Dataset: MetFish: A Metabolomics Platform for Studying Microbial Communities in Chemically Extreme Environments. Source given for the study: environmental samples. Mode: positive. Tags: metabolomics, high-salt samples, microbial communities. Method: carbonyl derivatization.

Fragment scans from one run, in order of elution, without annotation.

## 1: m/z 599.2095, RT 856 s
(132.081, 2)
(146.096, 1)
(160.076, 3)
(170.096, 32)
(171.104, 32)
(172.108, 2)
(174.091, 19)
(185.107, 3)
(202.086, 4)
(203.094, 11)
(221.050, 2)
(234.058, 16)
(235.064, 1)
(236.074, 100)
(237.078, 7)
(264.068, 4)
(277.088, 4)
(291.104, 5)
(292.111, 51)
(293.114, 5)
(308.106, 28)
(309.109, 3)

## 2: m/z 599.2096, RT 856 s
(132.081, 1)
(146.096, 1)
(160.076, 3)
(170.096, 31)
(171.104, 36)
(172.109, 2)
(174.091, 17)
(175.097, 1)
(185.107, 3)
(186.091, 3)
(202.086, 3)
(203.094, 9)
(221.051, 2)
(234.058, 16)
(235.063, 2)
(236.074, 100)
(237.077, 8)
(264.068, 3)
(277.088, 4)
(291.103, 4)
(292.111, 52)
(293.114, 7)
(308.106, 27)
(309.108, 2)

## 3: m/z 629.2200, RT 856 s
(132.081, 2)
(160.076, 4)
(170.096, 6)
(171.104, 45)
(172.108, 3)
(174.091, 11)
(175.098, 2)
(186.115, 3)
(203.094, 18)
(221.051, 3)
(234.058, 3)
(236.074, 80)
(237.077, 7)
(277.087, 7)
(292.111, 100)
(293.114, 8)
(323.093, 2)
(338.117, 48)
(339.119, 4)

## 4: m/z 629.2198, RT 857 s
(156.081, 1)
(160.075, 5)
(170.096, 6)
(171.104, 49)
(172.108, 2)
(174.091, 11)
(175.098, 1)
(186.115, 2)
(188.070, 1)
(203.094, 20)
(221.051, 4)
(236.074, 78)
(237.077, 6)
(277.088, 6)
(292.111, 100)
(293.114, 11)
(338.117, 48)
(339.120, 6)

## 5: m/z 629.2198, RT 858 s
(132.081, 1)
(160.076, 3)
(170.097, 7)
(171.104, 45)
(172.107, 2)
(174.091, 9)
(175.099, 1)
(186.115, 2)
(203.094, 18)
(221.049, 4)
(236.074, 80)
(237.077, 4)
(277.088, 7)
(292.111, 100)
(293.114, 6)
(338.117, 47)
(339.119, 4)

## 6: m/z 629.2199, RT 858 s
(132.081, 2)
(160.075, 5)
(170.096, 6)
(171.104, 48)
(172.107, 4)
(174.091, 12)
(175.096, 1)
(186.115, 3)
(188.071, 1)
(202.085, 1)
(203.094, 19)
(221.050, 3)
(234.057, 1)
(236.074, 81)
(237.077, 5)
(277.088, 8)
(292.111, 100)
(293.114, 10)
(323.092, 1)
(338.117, 46)
(339.119, 6)

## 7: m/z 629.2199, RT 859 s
(132.081, 2)
(160.076, 4)
(170.096, 8)
(171.104, 48)
(172.107, 4)
(174.091, 11)
(175.098, 3)
(186.114, 3)
(188.071, 1)
(203.094, 22)
(221.050, 4)
(234.058, 1)
(236.074, 83)
(237.077, 6)
(277.088, 9)
(292.111, 100)
(293.114, 7)
(323.093, 1)
(338.117, 53)
(339.119, 5)

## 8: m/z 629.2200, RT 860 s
(160.075, 4)
(170.096, 6)
(171.104, 44)
(172.108, 2)
(174.091, 11)
(175.098, 1)
(203.094, 17)
(221.049, 4)
(234.058, 1)
(236.074, 71)
(237.076, 5)
(277.087, 7)
(292.111, 100)
(293.114, 7)
(323.092, 2)
(338.117, 48)
(339.120, 5)

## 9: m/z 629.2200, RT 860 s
(132.081, 1)
(160.076, 3)
(170.096, 7)
(171.104, 48)
(172.108, 4)
(174.091, 11)
(186.115, 3)
(203.094, 18)
(221.050, 4)
(234.058, 3)
(236.074, 86)
(237.077, 5)
(277.087, 6)
(292.111, 100)
(293.113, 8)
(338.117, 47)
(339.121, 4)

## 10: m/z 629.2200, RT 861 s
(132.081, 2)
(160.075, 4)
(170.096, 7)
(171.104, 44)
(172.108, 2)
(174.091, 11)
(175.098, 1)
(186.115, 4)
(203.094, 18)
(221.050, 4)
(234.059, 1)
(235.067, 1)
(236.074, 80)
(237.077, 4)
(277.088, 7)
(292.111, 100)
(293.115, 8)
(323.095, 1)
(338.117, 45)
(339.119, 3)

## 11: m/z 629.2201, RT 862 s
(156.080, 1)
(160.076, 4)
(170.097, 7)
(171.104, 46)
(172.107, 3)
(174.091, 12)
(175.099, 2)
(186.115, 3)
(188.071, 2)
(203.094, 18)
(221.051, 3)
(234.058, 2)
(236.074, 79)
(237.077, 5)
(277.088, 7)
(292.111, 100)
(293.115, 6)
(323.092, 2)
(338.117, 50)
(339.119, 3)

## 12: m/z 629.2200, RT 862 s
(89.911, 1)
(160.076, 4)
(170.096, 5)
(171.104, 45)
(172.107, 2)
(174.091, 11)
(175.098, 2)
(186.114, 2)
(203.094, 17)
(221.050, 4)
(234.058, 2)
(236.074, 86)
(237.076, 6)
(277.087, 9)
(292.111, 100)
(293.114, 9)
(323.093, 1)
(338.116, 51)
(339.117, 2)
(620.350, 1)

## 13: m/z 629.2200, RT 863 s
(132.081, 1)
(160.076, 4)
(170.096, 7)
(171.104, 41)
(172.075, 1)
(172.107, 3)
(174.091, 11)
(175.099, 3)
(186.115, 4)
(203.094, 19)
(221.050, 4)
(236.074, 86)
(237.077, 6)
(277.088, 8)
(292.111, 100)
(293.114, 8)
(338.117, 49)
(339.119, 5)

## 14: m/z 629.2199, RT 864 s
(132.081, 1)
(160.075, 4)
(170.096, 7)
(171.104, 44)
(172.108, 3)
(174.091, 10)
(175.099, 3)
(186.115, 3)
(188.070, 1)
(203.094, 17)
(221.051, 4)
(234.058, 2)
(236.074, 80)
(237.077, 5)
(277.088, 9)
(292.111, 100)
(293.114, 9)
(323.093, 1)
(338.116, 50)
(339.120, 7)

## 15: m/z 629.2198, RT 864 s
(132.081, 1)
(160.075, 3)
(170.097, 6)
(171.104, 39)
(172.076, 1)
(172.108, 2)
(174.091, 9)
(175.097, 1)
(186.115, 2)
(203.094, 17)
(221.050, 2)
(234.058, 1)
(236.074, 72)
(237.077, 4)
(277.087, 7)
(292.111, 100)
(293.115, 8)
(323.092, 3)
(338.117, 46)
(339.119, 1)

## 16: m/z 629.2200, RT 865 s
(160.075, 5)
(170.097, 8)
(171.104, 42)
(172.108, 3)
(174.091, 10)
(175.099, 1)
(186.115, 3)
(203.094, 19)
(221.050, 4)
(234.058, 1)
(236.074, 80)
(237.076, 4)
(277.087, 9)
(292.111, 100)
(293.114, 9)
(338.117, 52)
(339.118, 5)

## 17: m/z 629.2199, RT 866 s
(132.081, 2)
(156.080, 1)
(160.075, 3)
(170.096, 5)
(171.104, 46)
(172.108, 2)
(174.091, 11)
(175.098, 1)
(185.107, 1)
(186.115, 4)
(188.070, 1)
(203.094, 19)
(204.097, 1)
(221.050, 3)
(234.058, 2)
(235.067, 1)
(236.074, 81)
(237.076, 5)
(277.088, 6)
(292.111, 100)
(293.114, 9)
(323.092, 3)
(338.117, 45)
(339.118, 4)

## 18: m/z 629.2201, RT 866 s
(132.080, 2)
(160.076, 4)
(170.096, 7)
(171.104, 43)
(172.107, 4)
(174.091, 9)
(175.099, 1)
(186.115, 4)
(203.094, 17)
(221.049, 4)
(234.058, 1)
(236.074, 82)
(237.078, 4)
(277.088, 7)
(292.111, 100)
(293.115, 8)
(323.093, 3)
(338.116, 49)
(339.118, 3)

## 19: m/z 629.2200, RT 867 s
(157.088, 1)
(160.076, 4)
(170.096, 7)
(171.104, 44)
(172.108, 2)
(174.092, 11)
(175.098, 1)
(186.115, 4)
(203.094, 19)
(221.052, 3)
(236.074, 74)
(237.077, 5)
(277.088, 6)
(292.111, 100)
(293.114, 8)
(338.078, 2)
(338.117, 47)
(339.119, 4)
(627.036, 1)

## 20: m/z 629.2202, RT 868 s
(160.075, 4)
(170.096, 5)
(171.104, 42)
(172.108, 1)
(174.091, 9)
(175.098, 2)
(186.115, 4)
(203.094, 18)
(221.050, 4)
(234.057, 1)
(236.074, 76)
(237.078, 6)
(277.088, 8)
(292.111, 100)
(293.114, 10)
(338.117, 52)
(339.119, 6)

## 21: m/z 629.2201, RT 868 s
(132.081, 3)
(160.076, 4)
(170.096, 6)
(171.104, 48)
(172.108, 3)
(174.091, 10)
(186.115, 3)
(203.094, 19)
(221.050, 4)
(234.058, 2)
(236.074, 80)
(237.077, 4)
(277.088, 6)
(292.111, 100)
(293.114, 9)
(338.117, 48)
(339.119, 3)

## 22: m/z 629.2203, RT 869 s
(132.080, 1)
(160.076, 4)
(170.096, 6)
(171.104, 43)
(172.108, 2)
(174.092, 10)
(185.108, 2)
(186.115, 2)
(203.094, 17)
(221.050, 4)
(234.057, 1)
(236.074, 81)
(237.076, 2)
(277.088, 7)
(292.111, 100)
(293.114, 8)
(338.117, 49)
(339.119, 2)
(419.760, 1)

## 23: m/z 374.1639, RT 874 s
(84.056, 3)
(125.082, 4)
(126.103, 15)
(140.106, 47)
(141.109, 2)
(170.084, 2)
(173.108, 1)
(185.107, 100)
(186.111, 7)
(205.019, 2)
(249.069, 16)
(250.073, 1)
(374.164, 67)

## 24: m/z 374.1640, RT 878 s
(84.056, 4)
(112.075, 1)
(125.082, 5)
(126.103, 15)
(140.106, 43)
(141.109, 2)
(170.084, 1)
(185.107, 100)
(186.111, 8)
(205.019, 1)
(249.069, 16)
(250.072, 1)
(374.164, 61)

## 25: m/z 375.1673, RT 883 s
(72.081, 5)
(83.061, 4)
(84.056, 5)
(85.077, 55)
(98.072, 9)
(100.087, 1)
(112.075, 1)
(125.082, 6)
(126.103, 23)
(127.098, 12)
(140.106, 48)
(141.114, 8)
(142.121, 6)
(170.096, 15)
(174.013, 4)
(174.091, 5)
(185.107, 100)
(186.111, 16)
(202.086, 1)
(205.019, 2)
(218.063, 3)
(224.118, 2)
(234.060, 4)
(235.066, 2)
(236.075, 1)
(249.069, 14)
(250.075, 6)
(375.167, 18)

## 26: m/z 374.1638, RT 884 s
(84.056, 4)
(125.082, 6)
(126.103, 15)
(140.106, 45)
(141.109, 1)
(170.083, 2)
(185.107, 100)
(186.111, 7)
(205.019, 1)
(249.069, 17)
(250.072, 1)
(374.164, 61)

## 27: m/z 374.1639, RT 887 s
(84.056, 5)
(98.072, 1)
(112.075, 1)
(125.082, 7)
(126.103, 15)
(140.106, 46)
(141.109, 1)
(158.096, 1)
(170.084, 1)
(185.107, 100)
(186.111, 6)
(205.019, 1)
(234.045, 1)
(249.069, 16)
(250.073, 1)
(374.164, 65)

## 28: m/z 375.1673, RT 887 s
(72.081, 5)
(83.061, 5)
(84.056, 6)
(85.076, 53)
(98.072, 11)
(100.087, 2)
(112.087, 1)
(125.082, 8)
(126.103, 24)
(127.098, 12)
(140.106, 49)
(141.114, 9)
(142.121, 6)
(144.081, 1)
(170.096, 13)
(174.013, 4)
(174.091, 5)
(185.107, 100)
(186.111, 15)
(205.019, 2)
(218.063, 4)
(224.117, 2)
(234.060, 4)
(235.066, 2)
(236.074, 2)
(249.069, 16)
(250.075, 6)
(375.167, 16)

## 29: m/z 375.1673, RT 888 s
(72.081, 5)
(83.061, 5)
(84.056, 5)
(85.077, 52)
(98.072, 11)
(100.087, 1)
(112.075, 1)
(125.082, 8)
(126.103, 23)
(127.098, 13)
(140.106, 48)
(141.114, 9)
(142.121, 5)
(144.081, 1)
(170.096, 15)
(174.013, 3)
(174.091, 4)
(185.107, 100)
(186.111, 16)
(205.019, 1)
(218.063, 4)
(224.118, 1)
(234.060, 4)
(235.066, 2)
(236.074, 2)
(249.069, 16)
(250.075, 6)
(375.167, 21)

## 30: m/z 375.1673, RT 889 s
(72.081, 4)
(83.061, 4)
(84.056, 5)
(85.077, 50)
(98.072, 10)
(125.082, 9)
(126.103, 23)
(127.098, 11)
(140.106, 50)
(141.114, 8)
(142.121, 6)
(144.081, 1)
(170.096, 12)
(173.107, 1)
(174.013, 3)
(174.091, 5)
(185.107, 100)
(186.111, 16)
(202.086, 1)
(205.019, 1)
(218.063, 3)
(224.118, 1)
(234.060, 3)
(235.066, 2)
(236.075, 1)
(249.069, 16)
(250.075, 6)
(375.167, 19)

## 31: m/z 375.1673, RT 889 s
(72.081, 4)
(83.061, 6)
(84.056, 5)
(85.077, 65)
(98.072, 12)
(100.087, 2)
(125.082, 10)
(126.103, 24)
(127.098, 13)
(140.106, 48)
(141.114, 9)
(142.121, 8)
(144.081, 1)
(170.096, 15)
(174.013, 3)
(174.091, 6)
(185.107, 100)
(186.111, 15)
(202.086, 2)
(205.019, 2)
(218.063, 4)
(224.118, 1)
(234.060, 5)
(235.066, 2)
(236.075, 2)
(249.069, 16)
(250.075, 6)
(375.167, 18)

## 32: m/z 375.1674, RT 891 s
(72.081, 4)
(83.061, 5)
(84.056, 5)
(85.077, 53)
(98.072, 9)
(100.087, 1)
(112.087, 1)
(125.082, 10)
(126.103, 22)
(127.098, 12)
(140.106, 49)
(141.114, 8)
(142.121, 6)
(144.081, 1)
(170.096, 13)
(174.013, 3)
(174.091, 5)
(185.107, 100)
(186.111, 15)
(202.086, 1)
(205.019, 1)
(218.063, 3)
(234.060, 4)
(235.066, 1)
(236.074, 1)
(249.069, 15)
(250.075, 6)
(375.167, 19)

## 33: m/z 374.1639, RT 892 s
(84.056, 3)
(112.074, 2)
(125.082, 11)
(126.103, 15)
(139.097, 1)
(140.106, 48)
(141.109, 2)
(144.080, 1)
(170.084, 2)
(185.107, 100)
(186.111, 8)
(205.019, 1)
(249.069, 17)
(250.072, 2)
(374.164, 63)

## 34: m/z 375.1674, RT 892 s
(72.081, 4)
(83.061, 4)
(84.056, 5)
(85.077, 47)
(98.072, 9)
(100.087, 1)
(125.082, 12)
(126.103, 22)
(127.098, 11)
(139.098, 1)
(140.106, 50)
(141.114, 8)
(142.121, 5)
(170.096, 12)
(174.013, 3)
(174.091, 5)
(185.107, 100)
(186.111, 16)
(202.086, 1)
(205.019, 1)
(218.063, 3)
(224.118, 1)
(234.060, 3)
(235.066, 2)
(236.075, 2)
(249.069, 15)
(250.075, 5)
(375.167, 19)

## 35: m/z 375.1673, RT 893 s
(72.081, 4)
(83.061, 4)
(84.056, 5)
(85.077, 43)
(98.072, 8)
(112.075, 1)
(125.082, 12)
(126.103, 21)
(127.098, 9)
(139.097, 1)
(140.106, 47)
(141.114, 7)
(142.121, 5)
(144.081, 1)
(170.096, 10)
(173.107, 1)
(174.013, 2)
(174.091, 4)
(185.107, 100)
(186.111, 15)
(205.019, 2)
(218.063, 3)
(234.061, 2)
(235.066, 1)
(236.074, 1)
(249.069, 14)
(250.075, 5)
(375.167, 16)

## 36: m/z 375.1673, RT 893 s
(72.081, 3)
(83.061, 4)
(84.056, 6)
(85.077, 48)
(98.072, 10)
(100.087, 1)
(112.075, 1)
(125.082, 14)
(126.103, 22)
(127.098, 12)
(139.098, 1)
(140.106, 51)
(141.114, 7)
(142.121, 6)
(144.081, 1)
(170.096, 12)
(174.013, 2)
(174.091, 4)
(185.107, 100)
(186.111, 16)
(205.019, 2)
(218.063, 3)
(234.060, 3)
(235.066, 1)
(236.074, 2)
(249.069, 16)
(250.075, 6)
(375.167, 20)

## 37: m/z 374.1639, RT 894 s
(84.056, 6)
(98.072, 2)
(125.082, 13)
(126.103, 16)
(139.098, 1)
(140.106, 46)
(141.109, 2)
(144.080, 1)
(170.084, 2)
(185.107, 100)
(186.111, 8)
(205.019, 1)
(249.069, 15)
(250.072, 2)
(374.164, 65)

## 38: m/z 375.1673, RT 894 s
(72.081, 5)
(83.061, 7)
(84.056, 6)
(85.077, 73)
(98.072, 14)
(100.087, 2)
(112.087, 2)
(125.082, 15)
(126.103, 28)
(127.098, 16)
(139.098, 1)
(140.106, 49)
(141.114, 12)
(142.121, 9)
(170.096, 17)
(174.013, 3)
(174.091, 7)
(185.107, 100)
(186.111, 16)
(202.086, 1)
(218.063, 4)
(224.118, 2)
(234.059, 6)
(235.066, 2)
(236.074, 3)
(249.069, 14)
(250.075, 7)
(375.167, 19)

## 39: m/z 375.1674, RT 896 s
(72.081, 4)
(83.061, 6)
(84.056, 6)
(85.077, 61)
(98.072, 12)
(100.087, 2)
(112.087, 1)
(125.082, 17)
(126.103, 24)
(127.098, 14)
(139.098, 2)
(140.106, 48)
(141.114, 11)
(142.121, 8)
(170.096, 16)
(174.013, 3)
(174.091, 6)
(185.107, 100)
(186.111, 16)
(205.019, 1)
(218.063, 4)
(224.118, 2)
(234.060, 4)
(235.066, 2)
(236.074, 3)
(249.069, 15)
(250.075, 7)
(375.167, 20)

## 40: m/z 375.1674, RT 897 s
(72.081, 4)
(83.061, 7)
(84.056, 6)
(85.077, 60)
(98.072, 13)
(100.087, 2)
(125.082, 19)
(126.103, 23)
(127.098, 13)
(139.098, 2)
(140.106, 50)
(141.114, 10)
(142.121, 8)
(144.081, 1)
(170.096, 15)
(174.013, 2)
(174.091, 6)
(185.107, 100)
(186.111, 17)
(205.019, 1)
(218.063, 4)
(224.118, 1)
(234.059, 5)
(235.066, 2)
(236.075, 2)
(249.069, 16)
(250.075, 7)
(375.167, 20)

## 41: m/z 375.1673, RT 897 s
(72.081, 5)
(83.061, 7)
(84.056, 6)
(85.077, 62)
(98.072, 12)
(100.087, 2)
(112.087, 2)
(125.082, 19)
(126.103, 25)
(127.098, 15)
(139.098, 2)
(140.106, 49)
(141.114, 11)
(142.121, 8)
(170.096, 16)
(174.013, 3)
(174.091, 6)
(185.107, 100)
(186.111, 17)
(202.086, 2)
(205.020, 2)
(218.063, 4)
(234.060, 4)
(235.067, 2)
(236.074, 3)
(249.069, 16)
(250.076, 7)
(375.167, 20)

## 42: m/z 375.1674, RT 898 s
(70.066, 1)
(72.081, 5)
(83.061, 7)
(84.056, 5)
(85.077, 68)
(98.072, 13)
(100.087, 3)
(112.087, 2)
(125.082, 21)
(126.103, 25)
(127.098, 16)
(139.098, 2)
(140.106, 48)
(141.114, 12)
(142.121, 10)
(170.096, 16)
(174.013, 3)
(174.091, 7)
(185.107, 100)
(186.111, 17)
(202.086, 2)
(218.063, 4)
(234.060, 5)
(235.066, 2)
(236.074, 3)
(249.069, 16)
(250.075, 8)
(375.167, 20)

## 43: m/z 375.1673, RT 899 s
(72.081, 5)
(83.061, 7)
(84.056, 7)
(85.076, 62)
(98.072, 13)
(100.087, 3)
(112.087, 1)
(125.082, 21)
(126.103, 26)
(127.098, 15)
(139.098, 2)
(140.106, 49)
(141.114, 11)
(142.121, 9)
(170.096, 15)
(174.013, 3)
(174.091, 6)
(185.107, 100)
(186.111, 17)
(202.086, 2)
(205.019, 1)
(218.063, 3)
(234.060, 5)
(235.066, 1)
(236.074, 3)
(249.069, 16)
(250.075, 7)
(375.167, 19)

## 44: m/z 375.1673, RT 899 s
(72.081, 5)
(83.061, 8)
(84.056, 7)
(85.077, 63)
(98.072, 14)
(100.087, 3)
(112.087, 2)
(125.082, 22)
(126.103, 25)
(127.098, 16)
(139.098, 2)
(140.106, 49)
(141.114, 12)
(142.121, 9)
(170.096, 17)
(171.104, 1)
(174.013, 3)
(174.091, 6)
(185.107, 100)
(186.111, 17)
(218.063, 4)
(224.118, 1)
(234.060, 5)
(235.066, 2)
(236.074, 2)
(249.069, 17)
(250.075, 7)
(375.167, 21)

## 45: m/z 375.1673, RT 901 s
(70.066, 1)
(72.081, 4)
(83.061, 8)
(84.056, 6)
(85.077, 60)
(98.072, 13)
(100.087, 3)
(112.087, 2)
(125.082, 23)
(126.103, 25)
(127.098, 15)
(139.098, 2)
(140.106, 50)
(141.114, 10)
(142.121, 8)
(170.096, 15)
(174.013, 2)
(174.091, 6)
(185.107, 100)
(186.111, 16)
(218.063, 3)
(234.060, 4)
(235.066, 2)
(236.074, 2)
(249.069, 14)
(250.076, 7)
(260.074, 2)
(375.167, 19)

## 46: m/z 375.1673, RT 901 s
(70.066, 1)
(72.081, 4)
(83.061, 7)
(84.056, 6)
(85.077, 54)
(98.072, 12)
(100.087, 3)
(112.087, 2)
(125.082, 25)
(126.103, 24)
(127.098, 13)
(139.098, 2)
(140.106, 50)
(141.114, 10)
(142.121, 8)
(170.096, 14)
(174.013, 2)
(174.091, 6)
(185.107, 100)
(186.111, 16)
(218.063, 3)
(234.060, 4)
(235.066, 2)
(236.074, 3)
(249.069, 15)
(250.075, 7)
(277.100, 1)
(375.167, 19)

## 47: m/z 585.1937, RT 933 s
(146.096, 16)
(160.112, 29)
(170.096, 18)
(171.104, 49)
(174.091, 45)
(203.094, 47)
(236.074, 76)
(280.074, 19)
(292.111, 100)
(293.114, 30)
(294.090, 95)
(294.126, 21)
(298.122, 23)
(326.117, 39)
(327.121, 18)
(339.185, 34)
(355.142, 21)
(355.181, 36)
(356.148, 19)
(371.175, 77)
(372.179, 17)
(417.112, 21)
(418.122, 24)
(433.128, 29)
(447.147, 24)
(461.163, 19)
(462.171, 77)
(463.175, 15)

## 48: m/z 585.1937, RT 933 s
(160.112, 15)
(170.096, 29)
(171.104, 70)
(174.091, 32)
(179.016, 20)
(185.106, 12)
(186.091, 13)
(203.094, 26)
(222.058, 19)
(234.058, 17)
(235.067, 21)
(236.074, 100)
(237.077, 33)
(238.051, 22)
(247.051, 15)
(280.070, 13)
(291.104, 22)
(292.111, 92)
(293.115, 46)
(294.087, 39)
(298.123, 15)
(310.119, 26)
(311.123, 23)
(324.160, 13)
(326.115, 16)
(339.184, 20)
(371.175, 29)
(462.172, 27)

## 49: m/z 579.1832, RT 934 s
(157.089, 4)
(222.058, 53)
(260.061, 7)
(278.096, 100)
(279.099, 7)
(302.095, 4)
(336.148, 5)
(337.170, 7)
(338.177, 6)
(350.165, 7)
(351.172, 10)
(358.088, 4)
(359.098, 6)
(369.160, 4)
(372.092, 8)
(373.101, 4)
(383.163, 7)
(400.110, 5)
(401.132, 12)
(414.128, 5)
(415.136, 11)
(416.142, 9)
(423.057, 7)
(429.135, 7)
(433.122, 10)
(444.164, 5)
(479.096, 26)
(480.101, 4)

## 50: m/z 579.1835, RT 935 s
(157.088, 4)
(189.078, 5)
(222.058, 49)
(260.061, 7)
(278.096, 100)
(279.099, 8)
(308.132, 4)
(323.153, 5)
(337.167, 6)
(338.175, 6)
(351.173, 9)
(352.180, 4)
(359.097, 5)
(369.159, 4)
(372.092, 8)
(373.099, 6)
(383.162, 7)
(401.131, 13)
(402.134, 5)
(414.125, 4)
(415.136, 15)
(416.142, 8)
(423.060, 7)
(429.135, 7)
(433.123, 10)
(444.162, 6)
(479.096, 27)
(480.100, 4)

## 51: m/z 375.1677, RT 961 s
(72.081, 5)
(83.061, 24)
(84.056, 10)
(85.076, 14)
(98.072, 26)
(100.087, 8)
(112.087, 5)
(125.082, 100)
(126.086, 7)
(126.103, 16)
(127.098, 39)
(139.098, 10)
(140.106, 22)
(141.114, 24)
(142.121, 23)
(170.096, 16)
(174.091, 6)
(185.107, 19)
(186.111, 3)
(218.063, 5)
(234.058, 4)
(235.066, 6)
(236.074, 5)
(249.069, 4)
(250.076, 14)
(260.074, 5)
(277.101, 4)
(375.167, 6)
